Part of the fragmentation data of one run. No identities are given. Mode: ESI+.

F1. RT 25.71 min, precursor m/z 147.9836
(64.9280 14.18) | (93.0578 17.27) | (105.9540 8.81) | (106.0654 3.80) | (108.0811 95.31) | (109.0844 4.98) | (121.9664 2.84) | (122.9701 2.30) | (123.9645 100.00) | (124.9679 2.76)

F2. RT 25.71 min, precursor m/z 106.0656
(93.0578 100.00) | (106.0655 13.95)

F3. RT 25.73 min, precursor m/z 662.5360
(309.2783 14.14) | (311.2944 14.76) | (403.2841 14.00) | (417.3003 7.64) | (439.2028 22.69) | (495.2654 100.00) | (496.2687 22.73) | (509.4557 13.78) | (551.3281 43.82) | (552.3323 13.56)

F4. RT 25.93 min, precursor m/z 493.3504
(57.0707 6.75) | (71.0864 5.47) | (109.1017 8.31) | (195.0992 12.02) | (283.2633 5.17) | (422.8329 6.40) | (491.3323 10.92) | (493.3500 100.00)

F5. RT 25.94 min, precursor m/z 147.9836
(64.9280 13.96) | (93.0578 16.56) | (105.9540 8.34) | (106.0654 3.54) | (108.0811 93.80) | (109.0844 4.53) | (121.9662 2.63) | (122.9705 2.14) | (123.9645 100.00) | (124.9682 2.77)

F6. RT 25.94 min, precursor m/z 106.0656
(93.0577 100.00) | (104.1073 2.14) | (106.0655 14.32)

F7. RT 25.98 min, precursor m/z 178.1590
(70.0529 3.66) | (76.0429 4.16) | (88.0221 9.88) | (119.0499 6.13) | (136.0213 23.36) | (136.0760 10.24) | (155.8774 4.32) | (162.1276 4.58) | (178.1589 100.00)

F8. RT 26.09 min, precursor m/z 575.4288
(91.0581 15.54) | (95.0860 11.45) | (109.1015 13.04) | (167.0557 14.97) | (195.0994 11.35) | (239.0955 18.88) | (285.0113 14.05) | (299.0625 12.68) | (355.0692 13.40) | (575.4289 100.00)

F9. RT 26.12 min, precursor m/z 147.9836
(64.9280 14.10) | (93.0578 16.86) | (105.9540 9.20) | (106.0655 3.05) | (108.0811 92.33) | (109.0843 3.86) | (121.9663 3.05) | (123.9645 100.00) | (124.9681 2.61)

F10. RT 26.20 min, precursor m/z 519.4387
(81.0703 2.85) | (109.1013 4.59) | (195.0990 79.54) | (223.1307 5.82) | (229.1428 4.63) | (251.1251 15.33) | (299.0596 2.28) | (327.2889 30.05) | (349.2727 3.35) | (519.4374 100.00)

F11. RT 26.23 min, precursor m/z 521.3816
(83.0862 4.56) | (109.1015 5.61) | (195.0991 90.82) | (196.1028 9.94) | (223.1314 4.45) | (251.1253 15.44) | (327.2890 33.76) | (328.2927 9.41) | (519.4388 12.49) | (521.3824 100.00)

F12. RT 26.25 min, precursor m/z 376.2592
(51.9714 3.63) | (55.0583 3.85) | (57.0707 6.07) | (73.0292 4.36) | (89.0603 5.43) | (255.8774 4.68) | (265.2935 5.11) | (293.1841 7.23) | (302.1863 12.59) | (376.2598 100.00)

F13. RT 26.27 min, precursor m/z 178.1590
(69.9288 4.14) | (88.0221 8.73) | (119.0498 5.93) | (136.0214 24.67) | (136.0757 13.89) | (176.1428 5.62) | (178.1589 100.00)

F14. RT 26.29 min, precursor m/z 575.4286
(71.0858 6.67) | (81.0705 7.07) | (95.0859 13.22) | (109.1013 11.53) | (133.0865 6.54) | (195.0991 10.37) | (283.2648 6.76) | (405.2251 7.42) | (447.3121 7.90) | (575.4276 100.00)

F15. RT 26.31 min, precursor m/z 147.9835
(64.9280 12.73) | (93.0578 17.72) | (105.9541 8.46) | (106.0655 3.56) | (108.0811 100.00) | (109.0844 4.89) | (121.9664 3.09) | (122.9700 2.40) | (123.9645 95.31) | (124.9683 2.36)

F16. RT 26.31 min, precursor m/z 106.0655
(93.0578 100.00) | (106.0655 13.13)

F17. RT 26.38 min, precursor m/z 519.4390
(109.1014 3.74) | (173.1165 2.94) | (195.0990 83.50) | (229.1426 3.04) | (251.1250 16.36) | (327.2513 3.05) | (327.2888 35.06) | (328.2926 4.79) | (349.2720 3.18) | (519.4375 100.00)

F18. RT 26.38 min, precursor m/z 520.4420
(95.0860 2.22) | (109.1013 2.65) | (195.0990 100.00) | (196.1022 7.36) | (251.1253 18.76) | (327.2888 32.64) | (328.2941 4.85) | (349.2719 5.03) | (520.4399 26.34)

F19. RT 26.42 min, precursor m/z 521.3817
(95.0859 4.61) | (97.1017 3.93) | (109.1015 4.06) | (195.0991 99.32) | (196.1027 9.64) | (251.1253 19.62) | (327.2890 35.47) | (328.2925 9.42) | (519.4380 15.00) | (521.3823 100.00)

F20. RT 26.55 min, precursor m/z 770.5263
(57.0707 6.21) | (93.0577 13.50) | (108.0811 100.00) | (109.0846 6.63) | (439.2032 18.07) | (440.2078 5.65) | (495.2658 85.06) | (496.2692 23.03) | (551.3282 34.79) | (552.3345 12.05)

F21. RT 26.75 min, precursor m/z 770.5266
(93.0576 10.39) | (108.0810 100.00) | (109.0841 7.16) | (439.2029 17.00) | (440.2076 4.28) | (495.2654 85.50) | (496.2689 25.61) | (551.3280 35.62) | (552.3315 12.63) | (607.3879 5.68)

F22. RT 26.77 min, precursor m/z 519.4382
(81.0703 3.91) | (92.1194 4.64) | (95.0863 4.86) | (109.1013 6.06) | (167.0550 4.23) | (188.9062 3.56) | (195.0997 8.79) | (251.1255 5.55) | (299.0609 7.53) | (519.4388 100.00)

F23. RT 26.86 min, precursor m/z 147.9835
(64.9280 12.65) | (93.0578 14.32) | (105.9541 8.52) | (106.0653 3.15) | (108.0810 82.52) | (109.0843 3.69) | (121.9664 2.82) | (122.9699 2.36) | (123.9644 100.00) | (124.9680 2.55)

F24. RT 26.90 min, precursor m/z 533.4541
(77.0140 3.35) | (92.1209 7.71) | (109.1017 4.44) | (140.8583 3.28) | (149.1329 4.12) | (168.0657 3.57) | (177.9404 3.96) | (223.1304 7.97) | (313.2737 3.84) | (533.4545 100.00)

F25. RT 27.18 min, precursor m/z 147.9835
(64.9280 15.12) | (93.0577 13.42) | (105.9540 9.15) | (106.0654 2.82) | (108.0810 75.63) | (109.0844 3.38) | (121.9663 2.78) | (122.9698 2.43) | (123.9644 100.00) | (124.9680 2.73)

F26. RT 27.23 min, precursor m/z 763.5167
(59.0612 32.28) | (60.0452 10.31) | (101.0713 100.00) | (102.0749 3.86)

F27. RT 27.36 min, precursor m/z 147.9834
(64.9280 15.12) | (105.9540 11.28) | (108.0810 9.53) | (121.9663 3.03) | (122.9699 2.49) | (123.9644 100.00) | (124.9679 2.40)

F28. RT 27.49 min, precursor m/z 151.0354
(88.0047 26.29) | (97.0099 42.94) | (98.0077 13.20) | (100.0247 33.28) | (105.0036 15.53) | (108.0811 14.55) | (111.0204 23.36) | (128.0193 100.00) | (129.0204 15.53) | (146.0297 18.65)

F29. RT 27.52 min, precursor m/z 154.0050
(88.0047 69.73) | (89.0024 50.39) | (97.0099 100.00) | (98.0076 82.52) | (100.0149 25.12) | (111.0205 30.37) | (112.0181 31.81) | (113.9639 28.96) | (115.9642 24.71) | (130.0167 39.84)

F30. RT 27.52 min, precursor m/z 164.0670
(82.0144 13.53) | (100.0247 100.00) | (101.0254 13.72) | (102.0222 12.30) | (118.0351 40.92) | (119.0360 5.82) | (120.0326 5.14) | (123.0405 12.30) | (141.0509 5.46) | (142.9669 12.82)

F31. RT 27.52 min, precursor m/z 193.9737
(71.9525 13.33) | (100.0247 10.52) | (110.0089 13.88) | (112.9786 7.26) | (113.9638 10.05) | (128.0193 100.00) | (129.0203 25.39) | (130.0166 29.74) | (146.0297 19.96) | (151.0351 8.01)

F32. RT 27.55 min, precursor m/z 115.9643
(62.0245 2.89) | (71.0298 100.00) | (72.0285 18.80) | (80.0350 42.75) | (81.0337 7.98) | (83.0384 4.88) | (91.0016 10.38) | (92.0000 9.83) | (92.9994 8.83) | (100.0247 5.13)

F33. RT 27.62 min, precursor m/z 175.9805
(84.9602 45.36) | (92.9500 9.12) | (102.9706 8.15) | (111.9686 7.88) | (113.9638 11.30) | (125.0026 16.71) | (136.0756 100.00) | (141.9585 14.45) | (159.9690 15.88) | (174.1272 8.17)

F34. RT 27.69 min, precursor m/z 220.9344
(90.9771 71.44) | (111.9685 73.54) | (139.9631 78.42) | (151.0290 78.03) | (157.9737 89.26) | (158.9721 68.12) | (174.9848 89.26) | (176.9806 70.51) | (199.9965 100.00) | (219.1741 56.40)

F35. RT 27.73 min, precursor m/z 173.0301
(84.9603 6.50) | (89.9404 6.75) | (97.0080 10.28) | (122.0194 39.70) | (130.0080 9.73) | (130.9665 16.56) | (132.0036 20.90) | (148.0184 12.41) | (148.9771 29.98) | (150.0141 100.00)

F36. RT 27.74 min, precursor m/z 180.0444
(56.9656 100.00) | (84.9603 4.31) | (97.9917 55.32) | (111.9686 10.61) | (112.9669 5.54) | (113.9639 10.64) | (116.0021 21.66) | (116.9721 44.38) | (139.9878 26.15) | (140.9511 7.34)

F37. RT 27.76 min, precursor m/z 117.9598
(58.0660 2.67) | (72.0285 3.08) | (72.0451 6.14) | (72.0814 4.17) | (79.0218 8.01) | (83.9941 5.73) | (92.9994 100.00) | (93.9996 6.62) | (102.0045 12.16) | (113.9639 6.08)

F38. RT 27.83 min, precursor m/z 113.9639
(71.0298 100.00) | (72.0285 14.34) | (80.0350 62.55) | (81.0336 8.39) | (91.0016 79.54) | (92.0000 49.61) | (92.9994 19.49) | (100.0068 13.46) | (101.0052 9.53) | (102.0045 5.23)

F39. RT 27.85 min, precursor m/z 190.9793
(105.9633 100.00) | (107.9601 54.25) | (110.0089 6.44) | (128.0193 34.77) | (146.0297 5.94) | (149.9527 30.22) | (151.0276 4.39) | (151.9495 16.60) | (167.9633 16.60) | (169.9601 9.50)

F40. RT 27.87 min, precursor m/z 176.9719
(84.9603 18.92) | (97.0079 15.48) | (106.9922 34.99) | (125.0026 78.61) | (128.9508 13.50) | (136.0756 100.00) | (141.9587 8.54) | (146.9616 8.56) | (155.9747 22.41) | (158.0027 24.67)

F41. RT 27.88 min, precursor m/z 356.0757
(90.9771 28.08) | (248.9002 27.39) | (265.1453 91.94) | (266.1477 14.12) | (266.9106 15.78) | (267.1429 75.00) | (308.9001 31.01) | (325.0334 23.77) | (354.0779 39.58) | (356.0755 100.00)

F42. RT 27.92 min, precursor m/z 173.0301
(89.9403 18.98) | (97.0080 14.92) | (107.9507 19.18) | (122.0193 37.33) | (130.0079 16.53) | (130.9664 53.86) | (132.0035 17.61) | (148.0184 18.51) | (148.9769 100.00) | (150.0140 83.64)

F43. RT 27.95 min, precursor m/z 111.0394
(72.9377 4.43) | (77.9993 3.08) | (86.0070 2.21) | (87.0045 100.00) | (88.0045 3.83) | (96.0097 36.01) | (97.0099 6.44) | (98.0074 3.57)

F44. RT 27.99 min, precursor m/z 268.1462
(136.0617 13.89) | (191.0431 11.46) | (193.0587 32.20) | (234.0848 11.51) | (236.1006 86.54) | (237.1037 12.14) | (263.1115 25.43) | (265.1270 100.00) | (266.1475 21.48) | (268.1459 39.48)

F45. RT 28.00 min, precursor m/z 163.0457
(72.0815 15.04) | (73.0848 10.58) | (82.0144 18.24) | (100.0247 100.00) | (118.0351 43.09) | (121.9580 28.10) | (123.9548 13.13) | (138.0341 42.55) | (140.0297 61.13) | (163.0457 41.89)

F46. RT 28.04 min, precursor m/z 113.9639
(71.0298 100.00) | (72.0285 12.41) | (80.0350 59.42) | (81.0336 8.89) | (91.0016 73.14) | (92.0001 42.04) | (92.9994 16.42) | (100.0068 15.78) | (100.0245 5.06) | (101.0053 8.54)

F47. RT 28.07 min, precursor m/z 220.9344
(90.9771 23.35) | (111.9686 19.25) | (139.9631 20.19) | (151.0289 21.84) | (157.9738 20.53) | (174.9848 100.00) | (176.9808 42.70) | (198.0007 44.07) | (199.9964 63.04) | (219.1741 30.66)

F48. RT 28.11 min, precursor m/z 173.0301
(89.9403 19.70) | (107.9507 17.47) | (122.0194 15.12) | (125.9611 11.83) | (130.0079 7.88) | (130.9664 50.20) | (132.0034 7.79) | (148.0183 10.22) | (148.9769 100.00) | (150.0140 36.57)

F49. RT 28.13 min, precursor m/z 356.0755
(90.9771 59.86) | (220.9348 27.25) | (248.9012 20.58) | (265.1454 88.67) | (266.1470 18.36) | (267.1429 61.77) | (308.8996 26.42) | (325.0332 22.33) | (354.0782 36.38) | (356.0753 100.00)

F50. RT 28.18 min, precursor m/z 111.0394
(56.9656 2.26) | (72.9378 4.92) | (77.9989 2.54) | (87.0045 100.00) | (88.0047 3.52) | (90.9483 2.56) | (94.0612 2.37) | (96.0097 37.08) | (97.0098 7.13) | (98.0076 3.05)

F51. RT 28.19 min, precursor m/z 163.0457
(72.0815 13.24) | (82.0144 15.14) | (100.0247 100.00) | (101.0254 10.60) | (118.0351 42.80) | (121.9580 21.85) | (138.0341 54.98) | (140.0297 63.62) | (161.0499 11.04) | (163.0457 41.85)

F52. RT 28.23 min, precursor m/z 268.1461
(191.0430 12.02) | (193.0584 30.64) | (226.9543 11.50) | (234.0843 13.57) | (236.1005 91.84) | (263.1116 25.75) | (264.1346 13.08) | (265.1271 100.00) | (266.1521 24.37) | (268.1456 42.97)

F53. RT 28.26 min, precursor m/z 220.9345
(90.9771 40.45) | (111.9686 15.89) | (141.9585 20.12) | (157.9737 15.88) | (159.9691 20.75) | (174.9848 100.00) | (176.9813 39.45) | (198.0008 45.34) | (199.9964 64.55) | (219.1742 39.06)

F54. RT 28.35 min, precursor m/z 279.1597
(90.9771 10.27) | (149.0237 22.91) | (183.9120 11.58) | (201.9226 17.86) | (213.9224 100.00) | (214.9227 10.72) | (216.9500 8.92) | (231.9332 20.10) | (234.9618 17.35) | (279.1615 14.34)

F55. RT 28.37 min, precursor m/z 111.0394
(56.9656 4.25) | (72.9377 3.92) | (86.0069 3.37) | (87.0045 100.00) | (88.0045 4.83) | (88.0236 4.66) | (94.0610 3.27) | (96.0097 34.96) | (97.0098 9.19) | (98.0075 3.84)

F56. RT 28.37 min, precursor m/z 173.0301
(89.9403 22.28) | (97.0080 4.99) | (107.9507 19.25) | (122.0193 7.60) | (125.9610 12.24) | (130.0079 5.73) | (130.9664 56.54) | (148.0183 7.42) | (148.9769 100.00) | (150.0140 20.90)

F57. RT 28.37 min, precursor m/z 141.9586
(56.9656 2.78) | (78.9976 5.45) | (79.0185 13.99) | (84.9603 8.11) | (88.0236 26.07) | (97.0080 11.14) | (97.0288 4.03) | (100.0247 2.61) | (102.0132 4.96) | (120.0237 100.00)

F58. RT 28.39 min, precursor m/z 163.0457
(72.0814 11.51) | (82.0144 13.32) | (84.9602 14.66) | (100.0247 100.00) | (118.0351 36.38) | (121.9580 12.79) | (138.0340 59.13) | (139.9821 11.11) | (140.0297 62.79) | (163.0458 38.82)

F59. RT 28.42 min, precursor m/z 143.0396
(78.9976 6.89) | (79.0185 15.93) | (84.9602 14.10) | (88.0236 28.86) | (97.0080 14.49) | (97.0289 4.03) | (102.0133 5.30) | (120.0237 100.00) | (121.9663 30.52) | (122.0193 58.79)

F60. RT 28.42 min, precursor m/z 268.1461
(191.0429 13.87) | (193.0585 30.42) | (226.9543 12.25) | (234.0843 13.27) | (236.1005 97.74) | (263.1115 25.10) | (264.1339 11.34) | (265.1270 100.00) | (266.1517 25.77) | (268.1457 41.48)

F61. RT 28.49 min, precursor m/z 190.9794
(105.9633 100.00) | (107.9601 50.44) | (121.9663 6.11) | (128.0193 26.78) | (148.9770 12.88) | (149.9526 28.00) | (151.9496 14.25) | (166.9879 29.32) | (167.9632 19.85) | (169.9600 10.06)

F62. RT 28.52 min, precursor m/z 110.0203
(56.9656 4.32) | (86.0068 4.49) | (87.0045 100.00) | (88.0046 6.10) | (88.0237 6.32) | (93.0577 40.45) | (94.0609 5.14) | (96.0097 36.57) | (97.0099 9.03) | (108.0811 27.32)

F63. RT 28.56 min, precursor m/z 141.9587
(78.9976 5.84) | (79.0185 10.25) | (84.9602 13.88) | (88.0236 20.50) | (97.0080 12.24) | (97.0288 3.16) | (100.0247 3.89) | (102.0132 4.96) | (113.9640 2.53) | (120.0237 100.00)

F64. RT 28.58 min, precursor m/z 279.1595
(90.9771 12.15) | (149.0237 33.74) | (183.9115 12.92) | (201.9226 17.11) | (213.9225 100.00) | (214.9229 11.60) | (231.9328 19.48) | (234.9619 16.06) | (237.9079 9.82) | (279.1616 16.64)

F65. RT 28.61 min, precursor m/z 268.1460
(191.0428 12.63) | (193.0584 26.80) | (234.0840 12.06) | (235.1061 12.21) | (236.1005 89.24) | (263.1113 23.62) | (264.1334 10.95) | (265.1270 100.00) | (266.1521 26.17) | (268.1455 35.07)

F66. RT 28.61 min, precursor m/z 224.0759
(113.9639 84.08) | (131.9742 39.65) | (141.9585 81.35) | (155.9745 29.61) | (156.9975 25.95) | (159.9690 100.00) | (176.9810 21.83) | (177.9562 23.91) | (182.9023 31.10) | (199.9964 27.25)

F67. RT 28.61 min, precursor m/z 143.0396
(78.9976 6.27) | (79.0185 12.84) | (84.9602 23.22) | (88.0236 18.90) | (97.0080 14.69) | (102.0133 7.31) | (103.9558 3.96) | (120.0237 100.00) | (121.9662 32.64) | (122.0193 54.20)

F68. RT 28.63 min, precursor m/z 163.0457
(72.0815 11.26) | (82.0143 13.46) | (84.9602 35.08) | (100.0247 100.00) | (118.0351 40.67) | (138.0341 58.06) | (139.9822 12.81) | (140.0297 56.98) | (161.0499 12.72) | (163.0459 38.82)

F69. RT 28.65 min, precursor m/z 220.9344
(90.9771 69.82) | (113.9638 14.69) | (139.9630 13.56) | (141.9586 48.93) | (159.9691 60.21) | (174.9849 98.39) | (176.9813 41.85) | (198.0006 49.61) | (199.9963 63.28) | (219.1742 100.00)

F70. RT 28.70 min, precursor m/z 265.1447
(191.0597 12.66) | (193.0585 4.78) | (220.0858 4.04) | (232.0872 4.94) | (234.1025 35.62) | (235.1052 4.01) | (236.1004 13.00) | (261.1139 7.88) | (263.1298 39.60) | (265.1457 100.00)

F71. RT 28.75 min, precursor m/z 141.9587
(78.9976 4.22) | (79.0185 9.92) | (84.9603 16.67) | (88.0237 19.17) | (97.0080 12.68) | (97.0289 2.88) | (100.0247 4.19) | (102.0133 4.61) | (113.9640 3.22) | (120.0237 100.00)

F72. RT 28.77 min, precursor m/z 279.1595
(90.9771 11.89) | (149.0237 37.60) | (183.9116 12.32) | (201.9226 12.82) | (213.9224 100.00) | (214.9231 10.42) | (231.9329 21.92) | (234.9604 14.48) | (237.9086 11.27) | (279.1606 15.38)

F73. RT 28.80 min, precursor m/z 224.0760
(113.9639 79.83) | (131.9743 43.12) | (141.9586 71.00) | (155.9746 29.15) | (156.9974 29.64) | (159.9691 100.00) | (176.9811 20.80) | (177.9563 26.17) | (182.9024 31.42) | (199.9965 22.89)

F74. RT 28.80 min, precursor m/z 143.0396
(78.9976 7.09) | (79.0185 17.61) | (84.9603 28.05) | (88.0237 29.57) | (97.0080 15.42) | (97.0288 5.25) | (102.0133 5.07) | (120.0238 100.00) | (121.9663 31.86) | (122.0194 54.79)

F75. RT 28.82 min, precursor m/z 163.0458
(82.0144 14.38) | (84.9603 45.12) | (100.0247 100.00) | (118.0351 39.70) | (120.0237 11.65) | (138.0340 56.35) | (139.9819 12.81) | (140.0297 48.27) | (161.0500 13.57) | (163.0459 30.03)

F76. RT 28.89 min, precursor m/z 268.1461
(136.0616 11.80) | (191.0428 12.57) | (193.0585 28.37) | (234.0844 13.08) | (236.1004 76.99) | (237.1036 10.97) | (263.1116 23.78) | (265.1270 100.00) | (266.1511 24.84) | (268.1458 39.89)

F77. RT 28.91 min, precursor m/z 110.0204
(56.9656 5.45) | (86.0068 5.00) | (87.0045 100.00) | (88.0046 4.50) | (88.0236 7.12) | (93.0577 34.99) | (94.0610 4.11) | (96.0097 33.28) | (97.0099 6.55) | (108.0810 25.66)

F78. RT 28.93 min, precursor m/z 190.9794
(105.9633 100.00) | (107.9602 51.03) | (121.9663 6.96) | (128.0193 29.13) | (148.9770 12.51) | (149.9524 26.98) | (151.9496 16.50) | (166.9881 21.50) | (167.9631 17.03) | (169.9600 11.16)

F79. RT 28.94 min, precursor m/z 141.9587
(78.9976 4.86) | (79.0185 10.25) | (84.9602 22.08) | (88.0236 19.36) | (97.0080 13.00) | (97.0288 2.64) | (100.0247 5.35) | (102.0133 5.09) | (113.9638 4.39) | (120.0237 100.00)

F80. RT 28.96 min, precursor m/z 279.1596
(90.9773 13.11) | (149.0238 43.63) | (183.9118 9.75) | (201.9225 15.04) | (213.9225 100.00) | (214.9228 9.99) | (231.9333 21.13) | (234.9588 16.30) | (237.9079 12.19) | (279.1608 15.98)

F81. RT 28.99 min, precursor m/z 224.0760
(113.9639 88.96) | (131.9742 46.48) | (141.9585 79.98) | (155.9746 29.71) | (156.9973 33.11) | (159.9691 100.00) | (177.9562 25.54) | (182.9024 26.73) | (199.0441 21.20) | (199.9967 24.38)

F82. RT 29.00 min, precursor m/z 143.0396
(78.9976 6.49) | (79.0184 12.43) | (84.9602 31.25) | (88.0237 21.29) | (97.0081 15.38) | (102.0134 4.19) | (103.9558 3.40) | (120.0237 100.00) | (121.9663 31.88) | (122.0194 51.66)

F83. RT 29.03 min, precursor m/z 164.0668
(82.0143 14.27) | (84.9603 19.02) | (100.0247 100.00) | (101.0255 12.23) | (102.0222 12.19) | (118.0351 41.65) | (139.9818 12.08) | (140.0297 36.84) | (142.9670 32.01) | (148.0183 9.24)

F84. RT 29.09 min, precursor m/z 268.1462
(136.0617 20.04) | (191.0432 11.07) | (193.0586 25.55) | (234.0847 14.72) | (236.1005 91.57) | (263.1113 28.87) | (264.1340 10.95) | (265.1270 100.00) | (266.1515 25.58) | (268.1455 38.19)

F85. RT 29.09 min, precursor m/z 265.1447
(189.0451 3.82) | (191.0598 11.87) | (193.0588 3.96) | (232.0868 4.54) | (234.1027 33.13) | (235.1051 3.57) | (236.1007 12.45) | (261.1140 9.30) | (263.1297 38.09) | (265.1458 100.00)

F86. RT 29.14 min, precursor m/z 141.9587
(78.9975 4.73) | (79.0185 10.91) | (84.9603 22.31) | (88.0236 19.57) | (97.0080 13.07) | (97.0289 2.85) | (100.0247 6.27) | (102.0133 4.83) | (113.9638 4.18) | (120.0237 100.00)

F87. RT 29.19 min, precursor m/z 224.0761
(72.9378 20.15) | (113.9640 84.52) | (131.9743 43.26) | (141.9586 72.95) | (155.9746 26.90) | (156.9974 35.25) | (159.9691 100.00) | (177.9565 22.47) | (182.9023 24.21) | (199.0445 23.82)

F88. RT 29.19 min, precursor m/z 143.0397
(78.9976 5.27) | (79.0185 10.93) | (84.9603 34.77) | (88.0237 16.94) | (97.0081 14.59) | (102.0134 5.40) | (113.9638 4.29) | (120.0238 100.00) | (121.9663 29.86) | (122.0194 46.85)

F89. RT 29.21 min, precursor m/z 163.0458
(82.0145 12.39) | (84.9603 67.24) | (100.0248 100.00) | (102.9707 14.84) | (118.0352 36.67) | (120.0238 10.50) | (138.0342 45.31) | (139.9822 11.33) | (140.0298 36.11) | (163.0464 24.99)

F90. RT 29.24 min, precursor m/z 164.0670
(82.0144 13.18) | (84.9603 20.87) | (100.0248 100.00) | (101.0256 13.15) | (102.0224 11.54) | (118.0352 39.14) | (139.9820 13.02) | (140.0298 35.94) | (142.9672 35.45) | (148.0184 10.35)

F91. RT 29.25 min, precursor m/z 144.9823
(62.9299 8.12) | (72.0815 22.31) | (79.0185 12.19) | (84.9603 52.29) | (88.0237 17.30) | (97.0081 20.92) | (120.0238 79.05) | (121.9664 59.03) | (122.0194 100.00) | (123.9645 22.68)

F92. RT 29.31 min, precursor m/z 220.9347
(90.9772 84.81) | (113.9640 15.78) | (141.9586 46.24) | (157.9742 13.82) | (159.9692 64.45) | (174.9849 60.94) | (176.9816 29.57) | (198.0011 32.15) | (199.9967 39.55) | (219.1742 100.00)

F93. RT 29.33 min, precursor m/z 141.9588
(78.9976 5.08) | (79.0185 9.39) | (84.9603 27.25) | (88.0237 19.01) | (97.0080 12.79) | (97.0288 3.02) | (100.0248 5.89) | (102.0134 5.30) | (113.9639 4.44) | (120.0238 100.00)

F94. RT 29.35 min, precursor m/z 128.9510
(55.0551 7.00) | (72.0815 6.32) | (84.0815 6.09) | (86.0070 6.89) | (87.0046 100.00) | (96.0098 33.79) | (97.0081 20.50) | (112.1124 26.10) | (113.9640 34.55) | (128.9511 5.61)

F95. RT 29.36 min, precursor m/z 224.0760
(113.9640 81.30) | (131.9743 42.46) | (141.9586 77.69) | (155.9747 28.71) | (156.9975 33.86) | (159.9691 100.00) | (177.9563 22.67) | (182.9024 24.38) | (199.0444 23.39) | (199.9966 22.06)

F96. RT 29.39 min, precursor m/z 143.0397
(78.9976 5.30) | (79.0185 11.63) | (84.9603 40.16) | (88.0237 18.64) | (97.0080 14.26) | (102.0133 5.04) | (113.9639 4.56) | (120.0238 100.00) | (121.9663 28.91) | (122.0194 47.05)

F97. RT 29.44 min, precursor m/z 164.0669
(82.0144 13.61) | (84.9603 19.10) | (100.0248 100.00) | (101.0255 15.28) | (102.0224 12.16) | (118.0351 37.08) | (138.0549 8.99) | (139.9820 11.35) | (140.0297 30.18) | (142.9671 30.69)

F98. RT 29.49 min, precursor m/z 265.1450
(189.0445 3.67) | (191.0599 8.78) | (193.0590 4.27) | (220.0860 3.23) | (232.0877 4.64) | (234.1027 33.06) | (236.1006 13.40) | (261.1140 8.84) | (263.1299 37.79) | (265.1461 100.00)

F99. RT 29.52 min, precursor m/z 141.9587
(78.9977 4.61) | (79.0185 10.15) | (84.9603 25.66) | (88.0237 13.79) | (97.0081 13.38) | (100.0247 6.51) | (102.0134 5.14) | (102.9706 2.81) | (113.9640 5.75) | (120.0238 100.00)

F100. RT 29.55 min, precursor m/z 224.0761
(72.9379 18.01) | (113.9640 83.98) | (131.9743 41.24) | (141.9586 82.08) | (155.9747 25.44) | (156.9974 31.47) | (159.9691 100.00) | (177.9564 18.10) | (199.0444 18.66) | (199.9968 17.41)

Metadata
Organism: Streptomyces nojiriensis
Instrument: Q Exactive HF
Study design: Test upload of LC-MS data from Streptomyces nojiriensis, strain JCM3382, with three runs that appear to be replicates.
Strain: JCM3382
Title: Test upload 20210730 test Data set
Tags: none
